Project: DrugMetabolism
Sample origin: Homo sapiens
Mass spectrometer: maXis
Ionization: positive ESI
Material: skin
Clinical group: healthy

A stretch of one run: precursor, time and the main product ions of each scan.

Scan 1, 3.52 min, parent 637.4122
#m/z (Th)|RelativeIntensity
107.0664|3
188.1047|3
209.0731|3
209.1169|4
210.1165|3
239.0567|4
242.0759|3
251.1297|3
267.1433|3
307.1978|4
310.2148|5
337.1380|3
339.2237|3
349.0692|3
351.2294|3
375.2426|3
398.2774|3
411.9200|3
451.7792|4
471.7769|3
499.2755|3
502.3062|3
518.2563|3
545.2759|3
635.3098|6
635.3635|9
635.4337|4
637.4154|100

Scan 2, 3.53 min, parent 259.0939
#m/z (Th)|RelativeIntensity
259.0940|100

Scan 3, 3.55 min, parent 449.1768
#m/z (Th)|RelativeIntensity
99.0433|10
121.0455|10
149.0540|13
191.0622|10
193.1238|14
201.1714|9
209.0804|9
223.1277|12
227.1265|9
235.0937|8
239.1208|18
245.1399|14
249.1132|11
251.1221|10
259.1507|17
260.1330|9
265.1400|16
279.1198|10
292.1623|9
335.2075|10
337.1713|8
349.2037|10
375.2028|10
429.2448|17
431.2894|9
447.2358|45
447.2715|60
449.1798|100

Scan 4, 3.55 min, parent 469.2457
#m/z (Th)|RelativeIntensity
121.0956|8
123.0387|10
165.0938|17
195.1436|9
209.1477|9
225.1214|9
233.0499|12
233.0767|27
259.0948|49
260.0943|18
260.1593|8
261.1098|100
262.1147|9
262.9959|10
263.0762|9
271.1497|9
283.1348|8
303.0488|11
325.1646|11
333.1346|13
338.1523|10
351.1664|13
392.6741|9
393.1302|15
410.1605|9
466.2499|11
467.2243|51
467.2556|45

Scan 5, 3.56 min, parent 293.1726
#m/z (Th)|RelativeIntensity
111.0762|14
119.0828|14
123.0358|26
124.0472|11
135.0762|13
143.1034|11
144.0564|11
151.1153|17
160.0556|10
161.1231|11
165.0867|21
175.1100|19
177.0843|31
178.0869|10
182.0481|10
183.0933|27
197.0832|10
210.1320|12
211.0645|12
226.1054|12
229.1070|11
233.1612|10
235.1301|46
255.0879|10
271.1748|11
275.1884|13
291.1701|10
293.1723|100

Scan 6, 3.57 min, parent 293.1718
#m/z (Th)|RelativeIntensity
81.0214|6
81.0638|8
93.0677|24
109.0997|7
123.0387|100
123.0781|6
124.0487|7
127.0748|14
137.0938|9
151.0678|6
151.1079|6
155.1047|6
164.1111|7
166.9770|6
174.0547|7
177.0876|18
178.0870|7
183.0999|38
187.1068|10
196.0737|7
235.1314|52
236.1449|11
269.1200|6
274.2044|9
277.2177|15
287.1110|9
291.1657|9
293.1735|92

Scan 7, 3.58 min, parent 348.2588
#m/z (Th)|RelativeIntensity
102.0824|9
136.0577|10
151.0925|9
171.0958|23
176.1484|10
182.1298|13
184.1655|39
184.2029|9
197.1147|9
207.0955|16
212.2016|100
225.0067|9
227.1141|12
244.0844|11
251.0948|13
256.0949|9
269.0324|12
278.0425|10
291.1317|11
293.0190|9
306.1497|16
319.0808|9
322.1228|9
329.1755|22
329.2173|10
331.1900|10
346.1371|20
348.2600|11

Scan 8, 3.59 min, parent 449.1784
#m/z (Th)|RelativeIntensity
105.0279|2
125.0965|4
133.0634|4
189.1102|5
191.1083|3
193.1151|3
203.1224|3
213.1664|2
223.0903|2
227.1264|9
241.1428|8
245.1367|5
249.1442|3
272.1426|2
279.1398|3
307.1548|3
333.0990|3
335.1931|2
349.1736|2
369.1613|3
411.2361|8
429.2502|13
430.2510|3
447.1575|2
447.1929|5
447.2361|8
447.2761|16
449.1803|100

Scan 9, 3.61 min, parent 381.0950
#m/z (Th)|RelativeIntensity
97.0966|7
123.0706|7
127.1146|8
135.1107|10
137.1440|8
145.0985|7
149.0695|7
155.1067|9
157.0828|7
164.0606|7
165.0903|8
207.1031|7
233.0782|29
241.1638|10
249.0988|7
268.1661|7
290.2170|8
293.1667|8
313.1548|7
315.0958|9
320.1775|9
329.2471|9
341.0941|9
345.2476|12
362.2394|9
379.1765|10
379.2085|33
381.0943|100

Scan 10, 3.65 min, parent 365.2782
#m/z (Th)|RelativeIntensity
109.0966|4
121.0301|4
126.0493|13
127.0573|6
146.0407|5
152.1498|4
193.0811|5
199.1124|5
240.2364|19
241.0378|4
241.2301|7
243.1691|4
248.1307|4
260.1190|5
262.2120|38
263.1366|5
285.2013|4
307.2718|43
308.2762|6
318.1971|4
321.2787|4
323.0788|5
345.1639|4
362.7643|5
363.1808|9
363.2123|20
363.2696|6
365.2808|100

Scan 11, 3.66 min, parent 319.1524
#m/z (Th)|RelativeIntensity
89.0572|2
121.0264|2
141.0813|2
155.1026|4
161.0949|2
165.1281|1
171.0327|2
197.0120|2
197.1123|5
198.1248|2
203.0968|2
204.1774|1
209.0948|1
249.1132|2
258.0525|2
264.1445|2
267.0620|2
290.0789|2
290.1920|3
291.0820|2
303.9555|1
317.1407|1
317.1773|2
319.1519|100

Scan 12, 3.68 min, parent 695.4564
#m/z (Th)|RelativeIntensity
113.0939|2
147.0811|2
163.0818|2
215.0976|2
216.1249|2
227.1235|2
282.1510|2
291.0476|2
319.0680|2
351.2437|3
353.0995|12
363.1731|2
365.1359|12
367.1458|2
369.0916|2
391.1586|2
396.2683|2
402.2096|2
440.7782|2
455.1878|4
535.2861|2
556.3308|2
667.8370|2
681.6819|2
692.3853|2
693.2944|2
693.3766|6
695.4550|100

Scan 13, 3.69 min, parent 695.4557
#m/z (Th)|RelativeIntensity
95.0789|3
159.1141|4
163.1470|3
171.0986|3
209.0851|3
291.0794|3
292.1299|4
300.1145|4
323.1886|5
337.1043|3
353.0960|5
365.1386|5
385.1787|3
386.1351|3
399.1794|4
441.2748|3
450.1665|3
460.0794|3
463.2602|4
482.2977|3
486.9480|3
582.2996|3
627.3467|4
679.3795|3
692.3840|5
693.3428|9
693.4202|7
695.4543|100

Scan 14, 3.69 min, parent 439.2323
#m/z (Th)|RelativeIntensity
95.0451|6
143.0807|5
155.1064|5
161.1339|4
165.0810|5
171.0934|4
189.1699|5
197.0594|4
201.0193|4
215.1494|5
217.1580|6
219.1739|4
223.0959|7
233.0645|4
240.2304|10
249.1534|5
262.1159|5
268.0929|4
285.0185|6
289.1281|5
294.1139|11
312.1212|4
330.6584|6
423.3195|4
436.2773|16
437.1988|7
437.2627|23
439.2310|100

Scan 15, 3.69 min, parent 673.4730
#m/z (Th)|RelativeIntensity
117.0885|11
148.0791|5
163.0652|6
169.1016|8
183.1419|5
191.1276|24
225.1170|8
304.1525|7
307.2184|8
335.1847|7
349.1950|7
365.2499|6
375.1676|6
382.2355|7
391.4057|6
472.2908|8
476.5325|7
550.2307|11
610.2511|22
622.6839|6
638.3638|7
655.4202|6
670.1518|6
670.2759|100
670.3734|10
671.2982|18
671.3615|19
673.4774|13

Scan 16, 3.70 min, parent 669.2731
#m/z (Th)|RelativeIntensity
108.0481|2
227.1445|3
229.1498|3
337.1036|3
341.1343|1
353.1016|4
353.2106|2
409.1877|1
429.1807|2
429.2104|2
430.1907|3
435.2472|2
477.2533|2
487.1732|2
489.1755|2
489.2225|3
490.2156|2
542.5273|1
549.2280|7
550.2381|3
576.3141|2
609.2529|24
610.2563|6
611.2530|2
612.2701|1
667.3305|6
667.4098|3
669.2719|100

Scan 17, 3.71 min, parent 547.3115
#m/z (Th)|RelativeIntensity
189.1088|15
199.0901|14
227.1242|35
245.1380|28
261.1067|16
273.1404|15
305.1679|18
323.1414|19
333.1729|14
335.1819|17
337.1040|100
338.1126|23
341.1953|18
355.2174|12
359.2116|39
366.2303|13
369.2254|37
373.2275|18
387.1954|31
387.2361|14
388.2398|16
497.3095|11
509.2099|12
511.2923|20
529.3074|24
530.3170|22
545.3084|45
545.3326|42

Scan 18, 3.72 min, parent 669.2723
#m/z (Th)|RelativeIntensity
169.0994|1
180.0858|1
209.1319|1
227.1376|1
228.1486|1
287.1671|2
335.1855|1
337.1025|11
337.2043|1
338.1053|2
338.1448|1
353.1029|11
354.1027|2
369.1638|2
385.1989|1
429.1831|1
489.2189|2
490.2163|2
549.2325|6
550.2374|2
609.2542|13
610.2554|8
666.3447|1
666.3977|1
666.4396|1
667.3369|3
667.4310|1
669.2723|100

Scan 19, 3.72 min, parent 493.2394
#m/z (Th)|RelativeIntensity
121.0933|8
125.0922|7
133.0995|13
137.0580|6
145.0510|9
157.0988|6
179.1041|6
215.0362|5
215.1149|8
227.1238|7
231.1086|5
249.1522|6
264.0745|6
265.1857|5
281.1765|7
305.1750|9
307.1468|5
314.1673|7
319.1454|5
323.1602|6
335.1917|5
347.1895|8
429.6819|7
477.2412|8
491.2131|11
491.2670|39
491.3561|12
493.2404|100

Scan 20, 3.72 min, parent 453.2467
#m/z (Th)|RelativeIntensity
125.0931|4
149.0937|8
175.1129|4
187.1116|5
199.1500|5
221.1105|6
223.1252|5
225.1094|6
226.1209|5
231.0706|5
243.1007|5
267.0581|10
267.1123|6
267.1599|6
281.1288|6
284.0944|6
291.2164|7
325.0620|5
326.0510|5
343.8279|7
350.0866|9
351.2347|6
385.1554|4
411.0228|5
415.0652|6
446.2072|6
451.2664|31
453.2460|100

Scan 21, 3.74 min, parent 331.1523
#m/z (Th)|RelativeIntensity
121.0322|8
123.0356|6
137.0601|6
143.0640|5
145.0593|5
149.0287|6
149.0567|100
151.1710|5
157.0847|5
160.1064|5
165.0531|75
165.0846|5
166.0545|5
173.1133|5
185.1227|6
205.1008|5
207.1426|8
218.1071|5
242.1072|6
251.1201|5
262.1030|4
276.2219|7
277.2439|5
284.1678|6
287.0537|4
290.1705|5
312.2296|5
331.1530|66

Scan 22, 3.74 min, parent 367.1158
#m/z (Th)|RelativeIntensity
108.0499|6
137.0930|7
149.0610|11
159.0040|7
161.9948|6
167.0672|8
189.1389|7
195.0653|6
227.0303|6
233.0841|11
235.2348|8
236.1386|8
253.1932|6
255.0912|6
262.0643|7
274.1688|8
289.1774|7
303.1905|6
325.0784|6
346.6754|7
347.1202|6
347.2292|8
350.2124|8
365.1001|6
365.1333|100
365.1838|14
365.2315|15
367.1146|47

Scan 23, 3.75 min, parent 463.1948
#m/z (Th)|RelativeIntensity
175.1084|3
207.1060|3
214.1648|2
225.0451|3
235.0869|2
239.1603|2
247.1442|2
249.1063|2
251.1268|2
267.0891|2
275.1577|2
279.1679|2
285.2121|2
297.1244|2
299.2498|2
307.1676|2
325.1466|2
334.1141|2
347.1087|2
347.1494|2
443.2621|6
444.2560|2
446.2717|2
460.2522|2
461.2030|4
461.2474|7
461.2905|4
463.1965|100

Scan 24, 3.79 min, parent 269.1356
#m/z (Th)|RelativeIntensity
83.0716|4
97.0835|4
121.0953|4
143.1057|5
149.0581|4
167.0444|6
170.0623|6
172.0120|5
176.0618|4
181.1251|4
182.0808|5
184.0732|5
193.1493|4
195.0585|6
213.0464|6
221.0937|4
223.1375|4
227.0999|4
229.0130|5
241.1120|5
241.2160|4
248.0707|4
248.1343|5
251.1935|4
252.1773|4
260.1289|6
267.1553|11
269.1355|100

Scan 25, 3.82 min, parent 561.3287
#m/z (Th)|RelativeIntensity
157.0846|30
171.0967|23
175.0975|32
193.1158|30
213.1139|78
227.1269|100
228.1294|27
245.1410|30
351.2184|25
355.2117|56
356.2064|25
363.2065|29
369.2263|52
371.2385|26
373.2249|71
374.2242|38
387.2374|84
388.2475|25
401.2152|81
415.2397|33
445.2613|25
447.2714|27
525.3123|85
527.3006|23
543.3156|67
544.3184|29
559.2805|31
559.3300|76

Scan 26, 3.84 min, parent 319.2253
#m/z (Th)|RelativeIntensity
85.0940|13
105.0412|7
106.0802|6
121.0583|8
137.1291|7
138.0953|11
155.1078|9
156.0415|8
174.0398|9
183.1304|12
196.0886|8
198.0828|6
198.1861|7
201.0450|7
261.0436|8
261.0735|19
263.0884|9
269.1409|8
281.2690|44
282.2719|14
289.0811|7
295.1851|11
297.1273|8
299.1700|7
302.0980|8
303.0602|8
317.2877|8
319.2269|100

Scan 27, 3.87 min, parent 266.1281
#m/z (Th)|RelativeIntensity
89.0185|56
93.0666|72
107.0315|64
141.0937|50
142.0410|78
148.0888|72
148.1175|64
148.9939|50
149.1382|61
152.0641|69
153.1204|67
155.0258|81
163.0079|72
163.0751|92
179.1852|64
189.0866|61
191.0904|75
197.0703|64
205.1182|50
208.0986|56
208.8719|69
210.0662|100
219.0552|64
231.1207|61
237.0662|56
237.1020|83
249.1504|56
253.9921|64

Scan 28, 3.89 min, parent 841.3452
#m/z (Th)|RelativeIntensity
245.1387|5
279.1668|5
283.1665|4
438.2186|3
456.2321|3
472.2921|3
475.2263|3
509.3106|3
541.2538|3
542.2523|3
555.2276|3
561.1935|3
661.3004|3
662.2767|3
669.8616|3
721.3104|8
722.2992|4
723.3030|5
781.3275|21
782.2822|3
782.3378|8
783.3240|4
837.4951|3
838.3843|3
839.4008|3
839.4637|3
839.5145|6
841.3458|100

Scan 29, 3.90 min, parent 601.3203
#m/z (Th)|RelativeIntensity
99.0726|11
117.0873|9
125.0931|15
153.0843|10
175.1341|9
187.1018|10
188.1000|9
189.1106|10
221.1373|13
227.1269|41
245.1417|12
340.1012|17
365.1386|42
366.1381|10
379.2325|9
397.2253|16
413.2171|100
415.2308|21
425.2076|9
545.3316|9
579.5921|9
583.3096|87
583.3544|14
584.3143|32
585.3256|19
598.3580|10
599.2585|12
599.3284|25

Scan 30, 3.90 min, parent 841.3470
#m/z (Th)|RelativeIntensity
123.0773|1
165.0722|1
233.1273|1
279.1727|1
280.1779|1
357.0311|1
400.2222|1
481.2222|1
526.9579|1
528.1762|1
541.2403|1
542.2394|1
556.3277|1
601.2617|1
640.2937|1
661.2847|1
721.3022|4
722.3077|2
724.3150|1
781.3233|12
782.3224|5
783.3275|2
838.3817|1
838.4643|1
839.3196|1
839.3857|1
839.4247|1
841.3458|100
